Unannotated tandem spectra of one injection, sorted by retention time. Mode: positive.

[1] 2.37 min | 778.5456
# m/z	Intensity
778.5561	1000
184.0742	543
387.2817	168
385.2683	105
364.2558	79
385.2601	79
386.2702	79
415.3062	79
415.3320	79
637.5013	79

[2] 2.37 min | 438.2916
# m/z	Intensity
266.2833	1000
89.0549	667
133.0844	667
84.0754	333
239.1469	333
284.2847	333
284.2990	333
364.2667	333
438.2967	333

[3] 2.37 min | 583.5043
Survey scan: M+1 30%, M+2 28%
# m/z	Intensity
67.0525	1000
203.1802	1000
279.2581	1000
279.2769	1000
81.0709	500
93.0654	500
97.0963	500
105.0701	500
117.0689	500
119.0768	500

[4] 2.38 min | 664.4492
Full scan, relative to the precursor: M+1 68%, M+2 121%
# m/z	Intensity
184.0762	1000
664.4401	590
184.0876	356
523.4853	119
646.3668	119

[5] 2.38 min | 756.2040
# m/z	Intensity
184.0704	1000
615.5542	42

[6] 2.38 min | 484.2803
# m/z	Intensity
240.8646	1000
245.1317	1000
44.0477	500
243.2454	500

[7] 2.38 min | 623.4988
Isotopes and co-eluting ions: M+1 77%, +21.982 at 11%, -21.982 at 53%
# m/z	Intensity
623.5008	1000
184.0685	395
339.2801	263
67.0617	132
79.0529	132
85.0951	132
91.0471	132
91.0565	132
95.0853	132
97.1047	132

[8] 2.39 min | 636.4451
# m/z	Intensity
184.0762	1000
89.0641	59
133.0925	59
307.2855	59
625.4778	59

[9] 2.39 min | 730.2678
# m/z	Intensity
184.0762	1000
716.5661	53
716.5812	31

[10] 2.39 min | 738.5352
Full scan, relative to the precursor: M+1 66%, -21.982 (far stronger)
# m/z	Intensity
738.5457	1000
679.4584	287
730.5327	230
679.4913	229
184.0685	173
597.4725	173
361.2718	115
597.5309	115
679.4254	115
730.4984	115

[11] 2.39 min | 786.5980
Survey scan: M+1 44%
# m/z	Intensity
786.6034	1000
184.0724	615

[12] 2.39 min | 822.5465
# m/z	Intensity
786.5994	1000
184.0704	200

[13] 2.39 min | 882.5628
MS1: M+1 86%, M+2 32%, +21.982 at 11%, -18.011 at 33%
# m/z	Intensity
882.5727	1000
184.0724	778
822.6267	622
341.1307	311
425.2073	311
536.3109	311
564.3221	311
723.4172	311
723.4474	311
752.4577	311

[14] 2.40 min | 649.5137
# m/z	Intensity
649.5183	1000
185.0766	182
81.0684	91
95.0894	91
109.1038	91
119.0830	91
213.1608	91
265.2571	91
339.2906	91

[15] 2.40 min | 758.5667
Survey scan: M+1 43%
# m/z	Intensity
758.5684	1000
184.0724	870

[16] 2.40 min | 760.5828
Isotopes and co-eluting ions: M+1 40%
# m/z	Intensity
760.5862	1000
184.0724	829

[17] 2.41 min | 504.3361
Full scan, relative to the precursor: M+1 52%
# m/z	Intensity
445.2465	1000
504.3315	1000

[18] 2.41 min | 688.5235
# m/z	Intensity
184.0705	1000
325.2696	189
311.2346	95
311.2519	95
503.2875	95
547.4622	95
629.2794	95
629.3323	95

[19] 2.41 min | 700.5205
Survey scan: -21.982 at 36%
# m/z	Intensity
311.2618	1000
337.2798	1000
390.2772	800
364.2642	600
700.5162	600
184.0629	400
184.0743	400
311.2866	400
390.2606	400
559.5090	400

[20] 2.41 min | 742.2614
# m/z	Intensity
184.0743	1000
601.5154	553
601.4982	320
599.5217	110
683.4608	110
314.2738	55
599.4838	55
600.5198	55
683.5048	55
740.5790	55

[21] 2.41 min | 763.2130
# m/z	Intensity
184.0686	1000
185.0747	401
186.0778	229
754.5487	88
86.0962	54
187.0797	54
124.9971	43
695.4523	32

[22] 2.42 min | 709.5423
# m/z	Intensity
709.5381	1000
184.0686	750
186.0682	250
599.5147	250

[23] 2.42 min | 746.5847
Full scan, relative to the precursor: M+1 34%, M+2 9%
# m/z	Intensity
746.5872	1000
184.0743	936

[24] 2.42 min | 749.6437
# m/z	Intensity
746.5834	1000
184.0762	651
386.2760	418
385.2659	194
365.2571	169
185.0747	162
364.2561	110
186.0759	100
365.2706	80
608.5181	60

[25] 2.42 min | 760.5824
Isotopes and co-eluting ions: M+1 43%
# m/z	Intensity
760.5861	1000
184.0724	798

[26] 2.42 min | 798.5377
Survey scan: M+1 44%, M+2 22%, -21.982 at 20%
# m/z	Intensity
798.5310	1000
739.4703	272
184.0705	125
162.9636	25
615.4637	20
794.5887	20
796.0154	20
796.0709	15
86.0923	10
657.5831	10

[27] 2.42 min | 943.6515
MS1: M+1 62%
# m/z	Intensity
943.6597	1000
798.5190	263
798.5746	263
798.5985	263
798.6263	263
739.4321	175
760.5822	175
104.1059	88
739.5085	88
760.5473	88

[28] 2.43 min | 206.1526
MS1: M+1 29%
# m/z	Intensity
86.0936	1000
58.9912	58
79.0517	58
88.0275	58
91.0511	58
103.0533	58
119.0170	58
124.9986	58

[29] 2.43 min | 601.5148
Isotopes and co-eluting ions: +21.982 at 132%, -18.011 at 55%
# m/z	Intensity
313.2607	1000
313.2856	1000
81.0646	500
95.0853	500
97.1061	500
134.0914	500
135.1119	500
151.1404	500
265.2479	500
314.2838	500

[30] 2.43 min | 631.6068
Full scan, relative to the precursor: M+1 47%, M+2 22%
# m/z	Intensity
133.1055	1000
341.2917	1000

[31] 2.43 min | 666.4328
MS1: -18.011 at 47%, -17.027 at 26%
# m/z	Intensity
184.0686	1000
666.4412	688
86.0988	73
542.4890	73
631.5762	73
631.6080	73
631.6433	73

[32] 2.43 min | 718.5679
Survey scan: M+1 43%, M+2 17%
# m/z	Intensity
184.0705	1000
718.5613	722

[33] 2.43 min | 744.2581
# m/z	Intensity
184.0724	1000
603.5402	237

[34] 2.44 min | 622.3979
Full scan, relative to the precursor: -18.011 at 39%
# m/z	Intensity
184.0650	1000
622.4003	600
371.2223	200
599.4912	200
599.5291	200

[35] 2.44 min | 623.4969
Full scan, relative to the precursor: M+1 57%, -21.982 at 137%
# m/z	Intensity
71.0847	1000
109.0951	1000
184.0688	1000
339.2831	1000
79.0568	500
85.0965	500
145.0953	500
185.0806	500
239.2385	500

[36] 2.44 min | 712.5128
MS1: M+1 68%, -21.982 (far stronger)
# m/z	Intensity
712.5178	1000
653.4284	247
184.0612	164
571.4556	164
653.4427	164
653.4787	164
164.0005	82
571.4958	82
623.4875	82
653.4069	82

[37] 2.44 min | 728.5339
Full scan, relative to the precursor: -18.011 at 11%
# m/z	Intensity
339.2935	1000
184.0707	823
390.2803	582
669.4381	458
587.5095	283
545.4589	228
669.4199	226
337.2749	114
365.2898	114
365.3059	114

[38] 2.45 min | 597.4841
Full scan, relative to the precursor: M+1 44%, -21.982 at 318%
# m/z	Intensity
597.4870	1000
184.0726	286
184.0898	286
311.2571	286
313.2784	286
159.1138	218
313.2561	218
69.0697	143
109.1025	143
121.1081	143

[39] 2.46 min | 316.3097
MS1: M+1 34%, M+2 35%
# m/z	Intensity
58.0625	1000
157.0731	1000
256.0985	1000
257.0980	500

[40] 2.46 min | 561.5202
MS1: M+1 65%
# m/z	Intensity
279.2585	1000
279.2844	1000
69.0709	500
95.0840	500
97.0979	500
107.0834	500
121.0973	500
325.2801	500

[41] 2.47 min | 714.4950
# m/z	Intensity
184.0764	1000
704.5358	978
573.5066	707
655.4344	662
184.0631	300
655.4955	300
704.4686	298
704.4947	298
325.2624	200
325.2776	200

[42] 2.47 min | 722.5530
# m/z	Intensity
184.0707	1000
722.5530	812
185.0749	265
359.2612	199
359.2719	199
185.0883	133
186.0741	133
359.2452	133
581.5031	133
679.4923	133

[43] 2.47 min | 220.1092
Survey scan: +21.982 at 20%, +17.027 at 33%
# m/z	Intensity
157.0731	1000
130.0575	500
130.0688	500
185.0711	500
205.1542	500

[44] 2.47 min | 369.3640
# m/z	Intensity
100.0781	1000
310.2712	767
310.2985	354
57.0699	89
83.0466	89
219.0482	89

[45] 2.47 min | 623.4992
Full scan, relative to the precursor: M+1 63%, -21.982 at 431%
# m/z	Intensity
604.5458	1000
339.2935	666
604.5009	666
604.5217	666
55.0540	333
119.0862	333
184.0574	333
184.0688	333
185.0883	333
313.2661	333

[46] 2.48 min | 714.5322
# m/z	Intensity
714.5410	1000
573.4998	749
655.4380	402
184.0707	291
184.0822	158
655.5063	158
531.4478	119
86.1002	79
325.2649	79
337.2776	79

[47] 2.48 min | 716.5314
# m/z	Intensity
575.5039	1000
184.0726	363

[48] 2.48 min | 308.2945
# m/z	Intensity
308.2890	1000
308.2742	500

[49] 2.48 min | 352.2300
# m/z	Intensity
292.1886	1000
292.2030	1000
160.0385	750
176.0627	750
114.0358	500
160.0279	500
176.0795	500
98.0208	250
189.0782	250
249.1967	250

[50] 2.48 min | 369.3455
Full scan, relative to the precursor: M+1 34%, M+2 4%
# m/z	Intensity
310.2635	1000
100.0752	894
83.0453	357
162.0393	179
236.0496	179

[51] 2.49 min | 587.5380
# m/z	Intensity
305.2838	1000
587.5330	1000

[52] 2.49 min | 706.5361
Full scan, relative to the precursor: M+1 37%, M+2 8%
# m/z	Intensity
184.0725	1000
706.5395	645

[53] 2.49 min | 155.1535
# m/z	Intensity
73.0722	1000
55.0560	500
83.0901	500
155.1522	500

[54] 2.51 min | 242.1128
# m/z	Intensity
58.0635	1000
91.0565	1000
110.0762	1000
121.0956	1000

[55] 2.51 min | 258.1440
# m/z	Intensity
70.0671	1000
126.0693	1000
108.0540	600
141.0996	400
82.0214	200

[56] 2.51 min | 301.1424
# m/z	Intensity
301.1486	1000

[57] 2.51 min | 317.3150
# m/z	Intensity
256.2558	1000
256.2783	654
88.0724	490
230.2415	327
230.2607	327
58.0635	163
214.1694	163
258.0992	163
289.0839	163

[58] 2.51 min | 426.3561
# m/z	Intensity
85.0303	1000
426.3501	580
60.0820	225
83.0811	112
160.0475	112
321.1795	112

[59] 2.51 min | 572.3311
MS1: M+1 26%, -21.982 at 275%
# m/z	Intensity
184.0725	1000
513.2637	279
86.0975	140
146.9750	140
389.2592	140

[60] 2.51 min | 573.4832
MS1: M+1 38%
# m/z	Intensity
573.4759	1000
146.9886	667
184.0668	667
237.2234	333

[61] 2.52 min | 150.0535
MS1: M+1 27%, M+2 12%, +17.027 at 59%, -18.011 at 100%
# m/z	Intensity
104.0471	1000
77.0394	667
67.0549	333
94.0672	333
95.0456	333

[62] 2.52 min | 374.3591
# m/z	Intensity
374.3639	1000
150.1126	308
132.1006	154
357.1147	154

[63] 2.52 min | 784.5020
# m/z	Intensity
184.0706	1000
725.5131	332
767.4692	331
725.4828	319
725.4185	230
86.0962	138
133.0877	138
177.1140	138
725.4412	137
767.5120	137

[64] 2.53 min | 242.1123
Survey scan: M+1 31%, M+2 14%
# m/z	Intensity
110.0675	1000
86.0910	500
118.9344	500

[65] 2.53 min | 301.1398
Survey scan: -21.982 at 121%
# m/z	Intensity
136.0611	1000
283.2719	1000

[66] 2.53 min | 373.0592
# m/z	Intensity
163.1145	1000
85.0252	500
85.0330	500

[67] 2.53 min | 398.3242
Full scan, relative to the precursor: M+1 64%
# m/z	Intensity
85.0213	1000
86.0989	500
182.0269	500
197.0678	500
198.0435	500
237.2128	500
339.2339	500
398.3276	500

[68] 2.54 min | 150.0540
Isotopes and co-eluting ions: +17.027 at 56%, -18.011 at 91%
# m/z	Intensity
95.0470	1000
77.0432	500

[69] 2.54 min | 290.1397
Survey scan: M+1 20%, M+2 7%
# m/z	Intensity
109.1039	1000
242.2342	1000
242.2517	1000
43.0537	500
56.0469	500
88.0816	500
91.0499	500
93.0696	500
97.0093	500
97.0619	500

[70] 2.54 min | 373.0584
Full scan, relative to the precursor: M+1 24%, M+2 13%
# m/z	Intensity
73.0470	1000
85.0291	1000
86.0989	1000
241.0830	1000

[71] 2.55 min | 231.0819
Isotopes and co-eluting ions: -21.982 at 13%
# m/z	Intensity
107.0602	1000
171.0461	1000

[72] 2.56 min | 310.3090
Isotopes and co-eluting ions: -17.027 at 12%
# m/z	Intensity
97.0951	1000
100.0387	1000
128.0525	1000
136.0644	1000
152.0697	1000
174.0604	1000

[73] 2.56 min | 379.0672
# m/z	Intensity
204.0046	1000
133.0813	667
164.0149	667
238.0294	667
45.0362	333
89.0616	333
103.9870	333
116.0480	333

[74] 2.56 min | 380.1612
# m/z	Intensity
160.0440	1000
46.0652	667
89.0603	333
176.0685	333
180.0926	333
203.9945	333
239.0234	333

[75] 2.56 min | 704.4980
# m/z	Intensity
184.0745	1000
185.0730	100
563.4954	76
563.5255	53

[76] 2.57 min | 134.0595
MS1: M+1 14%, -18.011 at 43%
# m/z	Intensity
107.0456	1000

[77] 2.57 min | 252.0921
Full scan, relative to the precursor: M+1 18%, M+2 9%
# m/z	Intensity
237.0570	1000
59.0463	667
159.0944	667
165.0441	667
174.1124	667
159.0802	333
207.0829	333

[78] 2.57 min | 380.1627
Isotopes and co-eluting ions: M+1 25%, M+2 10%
# m/z	Intensity
46.0652	1000
160.0351	667
176.0666	667
89.0616	333
176.0759	333
195.1178	333
204.0086	333

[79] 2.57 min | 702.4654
# m/z	Intensity
184.0726	1000
339.2910	698
702.4635	633
313.2760	308
364.2673	308
185.0749	123
364.2807	123
390.2943	123
503.3101	123
561.4991	123

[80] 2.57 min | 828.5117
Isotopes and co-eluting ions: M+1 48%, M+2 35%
# m/z	Intensity
133.0894	1000
811.4576	1000
811.5176	1000
89.0616	667
768.5407	667
769.4565	667
769.4993	667
177.1067	333
184.0707	333
219.1356	333

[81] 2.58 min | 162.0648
# m/z	Intensity
134.0605	1000
80.0532	500
89.0178	500
107.0572	500
117.0386	500
134.0752	500
145.0377	500

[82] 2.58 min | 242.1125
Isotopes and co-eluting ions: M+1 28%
# m/z	Intensity
109.0980	1000
110.0630	1000
159.9657	1000

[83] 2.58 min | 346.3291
# m/z	Intensity
346.3311	1000
98.9873	250
132.0974	250
150.1143	250
239.0559	250
298.2974	250
302.3105	250

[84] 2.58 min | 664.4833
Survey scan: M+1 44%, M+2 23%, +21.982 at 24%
# m/z	Intensity
184.0706	1000
664.4769	632
184.0935	58
523.4600	58
605.2748	58

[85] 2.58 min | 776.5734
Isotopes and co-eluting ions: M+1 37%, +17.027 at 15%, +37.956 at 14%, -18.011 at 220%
# m/z	Intensity
776.5823	1000
184.0763	470
758.6191	140
385.2578	70
385.2772	70
392.2843	70
758.5417	70
758.5843	70
385.2716	35
385.2854	35

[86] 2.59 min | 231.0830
# m/z	Intensity
149.0676	1000
66.0290	500
128.0445	500
188.0729	500

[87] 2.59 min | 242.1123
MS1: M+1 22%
# m/z	Intensity
110.0689	1000
131.0739	500
138.1276	500
196.0827	500

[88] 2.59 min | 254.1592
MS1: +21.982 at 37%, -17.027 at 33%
# m/z	Intensity
88.0724	1000
106.0853	1000
150.1143	1000
167.0558	1000
41.0373	500
150.1229	500
239.0776	500

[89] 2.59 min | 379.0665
# m/z	Intensity
89.0589	1000
204.0024	1000
204.0205	1000
82.0367	500
83.0402	500
116.0540	500
143.0308	500
164.0130	500
238.0185	500
238.0315	500

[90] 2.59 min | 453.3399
# m/z	Intensity
453.3365	1000
435.3161	820
114.0929	164
121.0802	164
146.0633	164
322.2533	164

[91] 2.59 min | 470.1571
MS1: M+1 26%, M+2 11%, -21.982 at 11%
# m/z	Intensity
136.0643	1000
133.0845	31

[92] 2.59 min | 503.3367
# m/z	Intensity
122.0703	1000
382.2628	200
444.2569	200

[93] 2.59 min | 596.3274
# m/z	Intensity
184.0801	1000
537.2783	244
596.3229	244
177.1066	122
450.1705	122
537.2424	122

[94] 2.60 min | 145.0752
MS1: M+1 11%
# m/z	Intensity
91.0552	1000
118.0624	1000
62.9284	500
119.0309	500
119.0416	500
136.0644	500
145.0732	500
65.0336	250
92.0232	250
103.9540	250

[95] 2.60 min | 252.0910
# m/z	Intensity
237.0677	1000
207.0930	354
165.0386	265
101.0645	177
132.0652	177
159.0943	177
163.0427	177
174.1141	177
191.0641	177
252.0889	177

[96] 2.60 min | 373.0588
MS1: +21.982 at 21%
# m/z	Intensity
85.0239	1000
85.0330	1000
86.0311	500
266.9903	500

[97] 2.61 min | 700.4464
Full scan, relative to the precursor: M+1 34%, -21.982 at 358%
# m/z	Intensity
641.3648	1000
641.3898	604
184.0745	333
184.0668	222
311.2546	222
364.2510	222
517.3981	222
641.3115	222
641.4324	222
698.4169	222

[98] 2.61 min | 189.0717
# m/z	Intensity
107.0630	1000
66.0290	500
133.0715	500
143.0594	500

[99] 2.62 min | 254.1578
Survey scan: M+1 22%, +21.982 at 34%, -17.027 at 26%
# m/z	Intensity
88.0750	1000
106.0853	1000
114.0704	1000
239.0733	1000
45.0343	500
57.0306	500
69.0697	500
70.0589	500
88.0803	500
100.0738	500

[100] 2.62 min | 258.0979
# m/z	Intensity
70.0612	1000
126.0678	1000
67.0549	333
85.0265	333
98.9734	333
175.9882	333
240.1522	333

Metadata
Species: Homo sapiens
MS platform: ABI Sciex 6600 TripleTOF
Study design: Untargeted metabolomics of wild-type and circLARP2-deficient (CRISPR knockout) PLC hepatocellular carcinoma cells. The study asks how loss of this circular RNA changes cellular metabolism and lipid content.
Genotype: wild type
Strain: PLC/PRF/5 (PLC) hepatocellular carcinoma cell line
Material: Cultured cells
This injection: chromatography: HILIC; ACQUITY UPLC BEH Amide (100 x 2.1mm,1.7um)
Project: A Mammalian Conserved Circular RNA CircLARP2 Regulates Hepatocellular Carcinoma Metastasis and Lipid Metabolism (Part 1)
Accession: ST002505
